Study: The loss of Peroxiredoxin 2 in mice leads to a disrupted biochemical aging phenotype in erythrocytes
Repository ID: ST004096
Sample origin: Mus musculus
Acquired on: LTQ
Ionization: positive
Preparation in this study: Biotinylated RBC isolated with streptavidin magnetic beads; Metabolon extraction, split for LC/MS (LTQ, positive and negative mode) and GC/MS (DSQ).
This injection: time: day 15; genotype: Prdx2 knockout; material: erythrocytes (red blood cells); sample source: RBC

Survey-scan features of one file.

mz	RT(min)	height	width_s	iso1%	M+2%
238.0	1.40	1.4e4	3	-	-
328.2	1.41	2.0e4	3	-	-
232.1	1.42	1.7e4	4	-	-
218.1	1.43	3.3e4	2	-	-
162.1	1.43	1.8e4	8	-	-
366.1	1.43	1.3e4	2	-	-
322.1	1.43	3.2e4	2	-	-
168.1	1.45	5.8e4	9	-	-
198.0	1.45	4.5e4	19	-	-
268.1	1.45	3.4e4	2	-	-
126.1	1.45	2.5e4	2	-	-
174.1	1.45	1.9e4	7	-	-
212.1	1.45	1.3e4	8	-	-
411.2	1.45	1.7e4	9	-	-
190.1	1.45	1.5e4	9	-	-
177.1	1.45	1.4e4	19	-	-
329.8	1.47	1.9e4	7	-	-
140.1	1.47	1.9e4	4	-	-
233.2	1.47	1.3e4	6	-	-
237.1	1.47	1.2e4	5	-	-
121.1	1.48	6.1e4	8	17	-
164.0	1.48	3.8e4	9	-	-
160.1	1.48	1.5e4	9	-	-
366.1	1.49	2.5e4	1	24	-
216.1	1.49	1.8e4	18	-	-
380.0	1.49	1.3e4	4	-	-
285.0	1.50	2.6e4	2	-	-
157.1	1.50	4.9e4	4	-	-
141.1	1.50	1.8e4	23	-	-
242.1	1.50	1.5e4	6	-	-
351.1	1.50	1.4e4	3	-	-
410.7	1.50	1.2e4	8	-	-
385.3	1.50	1.2e4	3	-	-
236.0	1.50	1.1e4	4	-	-
447.1	1.50	1.1e4	2	-	-
265.8	1.51	5.0e4	2	-	-
241.0	1.51	3.5e4	2	-	-
283.0	1.51	2.3e4	2	-	-
589.9	1.51	1.9e4	2	-	-
303.0	1.51	1.7e4	2	-	-
